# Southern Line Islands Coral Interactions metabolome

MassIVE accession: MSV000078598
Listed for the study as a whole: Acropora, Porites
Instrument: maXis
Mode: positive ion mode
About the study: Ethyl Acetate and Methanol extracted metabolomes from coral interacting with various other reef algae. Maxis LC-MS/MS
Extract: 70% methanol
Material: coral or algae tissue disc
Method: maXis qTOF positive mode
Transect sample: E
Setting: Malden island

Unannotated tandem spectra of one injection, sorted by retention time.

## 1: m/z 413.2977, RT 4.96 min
Ion m/z	Height %
107.094	71
119.093	100
135.130	48
138.100	48
200.157	59
211.160	53
227.157	49
268.998	49
284.893	54
293.933	44
297.895	49
307.093	49
310.948	47
319.247	50
323.669	52
328.973	62
331.400	52
335.992	46
339.900	48
368.906	47
388.321	56
409.859	53

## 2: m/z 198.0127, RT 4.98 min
Ion m/z	Height %
71.044	20
97.959	37
107.000	46
120.962	45
121.961	36
122.960	30
138.962	67
138.970	77
139.959	34
139.975	44
141.977	24
155.957	25
156.972	100
157.102	20
157.974	35
165.057	29
174.986	46
176.992	31
179.077	30

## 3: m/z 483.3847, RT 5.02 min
Ion m/z	Height %
159.102	38
159.137	28
211.125	29
213.186	29
239.097	29
249.126	32
320.262	34
335.656	32
337.275	100
342.256	31
348.965	28
359.144	34
367.136	35
370.868	32
386.073	30
397.054	34
412.315	81
413.318	35
430.334	30
445.242	32
481.306	30
481.391	32

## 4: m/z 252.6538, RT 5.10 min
Ion m/z	Height %
106.930	33
111.090	32
115.976	41
120.961	33
132.003	33
134.951	33
159.134	36
163.124	31
165.976	32
175.001	44
179.061	31
179.101	39
184.987	33
185.104	36
196.122	31
200.199	34
200.947	43
212.086	33
213.157	36
216.953	100
218.994	32
222.145	41

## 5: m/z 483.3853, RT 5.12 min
Ion m/z	Height %
77.113	43
97.078	41
117.100	80
117.115	43
158.093	48
185.145	42
221.034	52
227.156	64
250.214	43
294.005	47
319.081	43
319.268	51
320.264	47
328.118	49
335.015	52
337.279	100
338.281	45
369.990	54
393.157	42
411.683	45
412.321	94
417.873	43

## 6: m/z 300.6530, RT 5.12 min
Ion m/z	Height %
138.821	59
143.027	95
162.152	88
178.976	85
185.109	75
192.052	63
197.091	73
207.107	98
208.956	63
210.134	90
212.066	80
219.089	64
225.128	92
227.163	61
231.119	78
237.211	69
242.126	92
244.155	76
253.155	80
263.182	76
294.247	100
295.991	80

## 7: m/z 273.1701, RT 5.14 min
Ion m/z	Height %
105.078	52
107.097	80
127.042	49
157.110	64
169.096	52
178.087	50
181.166	49
182.121	59
205.107	83
207.133	52
210.103	58
211.163	53
219.156	56
222.155	51
223.170	100
231.161	88
235.142	50
236.138	55
244.121	49
253.152	76

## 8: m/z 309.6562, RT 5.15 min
Ion m/z	Height %
95.096	60
97.072	71
157.112	59
188.037	71
211.131	73
213.131	57
227.193	71
235.146	100
237.141	67
239.202	52
239.975	63
244.146	75
248.909	57
249.129	83
253.154	54
261.165	75
271.285	52
276.109	52
276.927	68
278.980	56
279.176	97
283.188	60

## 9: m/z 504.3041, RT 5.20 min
Ion m/z	Height %
96.090	13
129.108	14
136.100	8
163.040	8
173.134	8
207.104	9
250.197	9
277.165	10
332.901	9
345.719	10
412.442	10
423.265	8
429.289	9
446.272	9
454.282	8
460.307	10
462.779	9
486.290	19
486.782	9
489.319	9
501.333	10
504.306	100

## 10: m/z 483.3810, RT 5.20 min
Ion m/z	Height %
111.012	10
132.095	10
156.101	9
157.110	12
158.091	18
175.128	10
209.148	14
213.182	10
227.163	10
250.164	10
269.210	16
281.162	10
307.096	11
319.266	24
320.267	13
337.279	38
338.282	22
412.318	100
412.414	10
413.321	26
414.319	18
481.383	11

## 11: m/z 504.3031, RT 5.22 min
Ion m/z	Height %
273.170	23
279.180	23
283.138	22
295.146	22
309.189	30
323.100	30
372.956	26
375.142	24
381.410	24
381.946	22
390.356	24
391.324	19
394.192	22
396.887	27
402.962	19
414.279	20
418.842	23
428.861	21
456.450	20
459.223	20
502.496	22
504.303	100

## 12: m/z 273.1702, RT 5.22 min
Ion m/z	Height %
117.078	47
150.986	60
151.108	51
157.082	49
180.109	48
181.107	60
185.120	65
189.112	59
197.150	49
211.119	52
212.115	50
216.108	55
216.955	48
221.073	54
224.922	47
232.077	57
234.969	84
235.141	65
243.733	54
244.147	100
252.989	79
253.155	50
